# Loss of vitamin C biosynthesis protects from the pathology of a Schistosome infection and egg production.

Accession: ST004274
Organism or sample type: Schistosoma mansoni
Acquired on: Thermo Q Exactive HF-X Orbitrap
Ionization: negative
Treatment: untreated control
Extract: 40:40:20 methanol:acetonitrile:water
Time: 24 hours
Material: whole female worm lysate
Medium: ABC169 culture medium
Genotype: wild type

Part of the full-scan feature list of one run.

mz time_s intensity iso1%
74.025 474 8.8e6 1
102.056 474 5.1e6 -
214.049 478 4.1e7 5
104.035 479 2.5e7 3
88.040 480 2.4e7 -
104.035 481 2.5e7 3
132.030 481 1.5e7 4
217.083 482 3.9e6 9
88.041 485 2.1e7 -
132.030 485 1.7e7 3
242.080 485 3.4e6 8
346.056 486 2.9e7 10
274.105 486 1.0e7 9
257.078 486 4.4e6 -
88.040 487 2.0e7 -
89.024 487 9.5e6 -
141.017 487 3.5e6 -
165.019 488 7.5e6 -
401.130 489 1.5e7 14
341.109 489 1.2e7 12
377.086 489 5.2e6 14
89.024 490 8.6e6 -
306.077 492 5.2e7 11
88.041 492 1.9e7 -
114.056 492 6.1e6 -
128.035 493 1.1e7 -
102.056 493 9.5e6 4
488.162 493 5.3e6 18
146.046 494 1.2e8 0
147.049 494 6.1e6 1
94.981 494 3.6e6 -
230.013 495 4.6e6 -
141.017 496 3.8e6 -
132.030 498 3.0e7 -
243.062 498 1.1e7 -
230.013 498 6.7e6 6
94.981 498 3.4e6 -
89.025 500 7.2e6 -
88.040 502 1.7e7 -
132.030 503 5.3e7 4
88.040 504 1.8e7 -
89.024 504 8.4e6 -
257.078 506 8.4e6 10
132.030 508 2.9e7 -
239.077 509 1.9e7 -
239.017 511 5.5e6 7
217.083 512 8.1e6 10
247.094 513 5.0e6 8
291.049 513 3.9e6 8
121.029 514 3.3e7 -
166.023 514 7.7e6 -
87.009 514 6.3e6 4
215.033 516 4.0e7 6
110.985 516 8.1e6 -
78.959 516 7.2e6 -
114.056 516 4.6e6 -
283.030 516 3.6e6 7
87.009 517 7.0e6 4
154.062 517 4.0e6 -
125.024 517 3.4e6 -
179.056 518 2.4e8 0
239.077 518 1.6e8 8
367.105 518 2.6e7 13
161.045 518 1.7e7 6
243.062 518 1.6e7 10
180.059 518 1.4e7 17
300.049 518 3.4e6 8
258.038 518 3.2e6 11
366.109 519 6.4e6 15
141.017 519 5.4e6 4
96.970 521 9.9e6 -
233.078 521 9.2e6 7
165.019 522 1.5e8 8
121.029 522 3.3e7 0
119.035 523 1.2e7 -
117.019 527 7.0e6 -
96.970 528 1.5e7 -
88.040 528 9.5e6 -
558.064 528 4.0e6 18
121.030 530 2.1e7 -
333.059 530 1.5e7 10
117.019 531 5.9e6 -
96.970 533 2.6e7 -
89.024 533 7.3e6 -
88.040 534 8.6e6 -
78.959 535 9.3e6 -
323.029 535 3.9e6 9
445.053 535 3.5e6 12
96.970 538 2.8e7 -
96.970 541 4.5e7 -
606.074 541 2.8e7 20
114.056 541 3.6e6 -
119.035 542 1.3e7 -
78.959 543 2.2e7 -
96.970 544 7.8e7 0
78.959 544 2.7e7 -
78.959 545 2.9e7 -
117.019 545 1.7e7 4
88.040 545 6.8e6 -
96.970 546 7.2e7 0
78.959 546 3.1e7 -
194.947 546 1.2e7 -
89.024 546 6.5e6 -
176.936 546 5.3e6 -
229.012 546 3.7e6 6
78.959 548 2.8e7 -
117.019 548 1.9e7 3
121.030 548 1.0e7 -
426.022 549 5.1e7 10
78.959 550 2.4e7 -
259.022 550 9.4e6 7
133.014 552 2.2e7 -
96.970 553 4.4e7 -
89.024 554 6.8e6 -
88.040 554 6.2e6 -
133.014 558 2.9e7 -
141.017 560 4.3e6 -
145.014 562 8.7e6 5
119.035 564 1.2e7 -
101.024 564 3.8e6 3
121.029 566 1.2e7 -
78.959 567 3.8e6 -
133.014 568 7.2e7 -
89.024 569 6.8e6 -
115.004 569 6.1e6 -
133.014 572 9.4e7 4
119.035 572 1.1e7 -
236.988 573 5.0e6 6
89.024 574 7.1e6 -
141.017 575 4.5e6 -
133.014 576 3.5e7 -
119.035 577 1.3e7 -
121.030 577 8.1e6 -
89.024 577 6.5e6 -
141.017 577 4.1e6 -
362.051 577 3.4e6 10
259.022 580 1.0e7 6
199.969 580 9.5e6 3
565.048 580 4.0e6 19
96.970 582 5.5e6 -
89.024 583 5.9e6 -
119.035 588 1.1e7 -
89.024 590 5.9e6 -
121.030 592 8.3e6 -
121.030 595 9.7e6 -
88.040 596 4.2e6 -
94.981 596 4.1e6 -
505.988 598 4.8e7 11
587.979 598 6.2e6 22
119.035 599 1.0e7 -
263.475 599 8.4e6 4
426.022 599 6.6e6 11
293.486 599 6.0e6 20
78.959 600 4.0e6 -
89.025 601 5.6e6 -
402.995 604 4.9e6 10
119.035 607 1.3e7 -
121.029 609 1.0e7 -
89.024 612 5.4e6 -
121.030 613 9.9e6 -
141.017 615 5.1e6 -
166.023 615 3.7e6 -
96.960 615 3.6e6 -
184.986 617 6.7e6 3
282.953 620 4.2e6 4
96.960 621 1.1e8 -
194.927 621 5.3e7 -
196.923 621 3.3e6 -
96.960 626 2.4e8 0
194.927 626 9.7e7 0
96.960 627 2.4e8 0
216.909 627 5.8e6 -
96.960 629 2.0e8 0
119.035 629 1.4e7 4
174.937 631 3.3e6 -
94.981 632 3.6e6 -
121.030 638 9.9e6 -
141.017 638 5.1e6 -
121.029 642 1.0e7 7
121.030 644 9.7e6 7
275.017 644 4.4e6 6
442.017 646 6.3e6 11
192.023 646 5.4e6 -
89.024 647 5.2e6 -
191.020 651 1.4e8 6
121.029 652 1.0e7 -
155.002 652 6.9e6 -
294.993 652 5.0e6 5
121.030 657 7.2e6 -
89.024 658 4.7e6 -
191.020 659 1.8e8 7
111.009 659 1.2e7 4
166.023 659 3.4e6 -
155.002 660 6.0e6 -
131.082 662 6.3e6 4
111.009 663 8.4e6 -
119.035 668 1.3e7 -
89.024 668 5.4e6 -
111.009 668 3.5e6 -
141.017 670 4.8e6 -
166.023 671 3.4e6 -
119.035 673 1.1e7 -
121.030 673 8.1e6 -
166.023 674 3.4e6 -
338.989 675 8.1e6 6
89.024 677 5.4e6 -
121.030 678 8.2e6 -
121.029 681 1.2e7 -
119.035 682 1.2e7 -
166.023 683 3.7e6 -
166.023 688 3.5e6 -
521.983 693 5.6e6 11
89.024 693 4.8e6 -
194.906 695 9.8e6 -
121.030 697 8.0e6 -
141.017 697 4.9e6 -
155.002 701 6.8e6 -
166.023 701 3.5e6 -
194.906 703 1.4e7 -
121.029 703 1.1e7 -
116.928 704 7.2e6 -
119.035 707 1.1e7 -
194.906 708 1.3e7 1
116.928 708 7.6e6 -
89.024 708 4.3e6 -
166.023 710 3.6e6 4
121.030 711 1.0e7 -
119.035 712 1.3e7 -
89.024 715 4.7e6 -
121.030 719 1.1e7 -
119.035 722 1.1e7 -
165.019 725 4.5e7 8
145.098 725 3.0e7 0
194.906 725 1.1e7 -
121.029 725 1.1e7 -
119.035 728 1.3e7 -
145.098 730 3.0e7 6
116.928 730 1.4e7 -
116.928 733 1.4e7 -
119.035 733 1.2e7 -
134.895 734 5.2e6 -
194.906 735 2.0e7 -
116.928 739 1.4e7 -
121.030 739 8.3e6 -
89.024 739 4.5e6 -
134.895 739 3.8e6 -
194.906 743 1.7e7 -
121.029 743 1.1e7 -
121.030 749 8.5e6 -
179.014 752 3.3e6 -
116.928 753 6.7e6 -
89.024 753 4.3e6 -
173.104 754 1.4e7 7
119.035 755 1.3e7 -
121.030 759 1.1e7 1
166.023 759 3.5e6 -
89.024 762 4.2e6 -
179.014 763 3.6e6 -
166.023 768 3.2e6 -
121.030 769 9.4e6 -
194.906 769 7.7e6 -
119.035 773 1.1e7 -
179.014 774 3.7e6 -
194.906 777 7.0e6 -
166.023 783 3.2e6 -
89.024 784 3.9e6 -
119.035 787 1.1e7 -
121.030 787 8.2e6 -
119.035 789 1.2e7 -
179.014 790 4.0e6 -
194.906 792 5.9e6 -
119.035 793 1.3e7 -
121.030 796 7.6e6 -
221.025 802 3.2e6 -
119.035 805 1.3e7 -
121.029 808 1.0e7 -
194.906 808 5.8e6 -
121.030 814 7.0e6 -
119.035 817 1.2e7 -
89.024 817 4.1e6 -
119.035 819 1.4e7 -
121.030 824 8.6e6 -
221.025 824 3.5e6 -
119.035 827 1.3e7 -
179.014 827 4.8e6 -
119.035 830 1.1e7 -
89.024 832 4.3e6 -
194.906 840 4.3e6 -
221.025 840 3.8e6 -
89.024 842 3.8e6 -
119.035 843 1.1e7 -
221.025 844 3.8e6 -
119.035 847 1.2e7 -
121.029 855 1.0e7 -
194.906 855 5.0e6 -
89.024 856 3.6e6 -
119.035 857 1.2e7 -
179.014 859 5.4e6 -
221.025 859 4.0e6 -
141.017 865 6.3e6 -
119.035 866 1.2e7 -
121.029 866 8.0e6 -
221.025 866 4.1e6 7
89.024 866 3.6e6 -
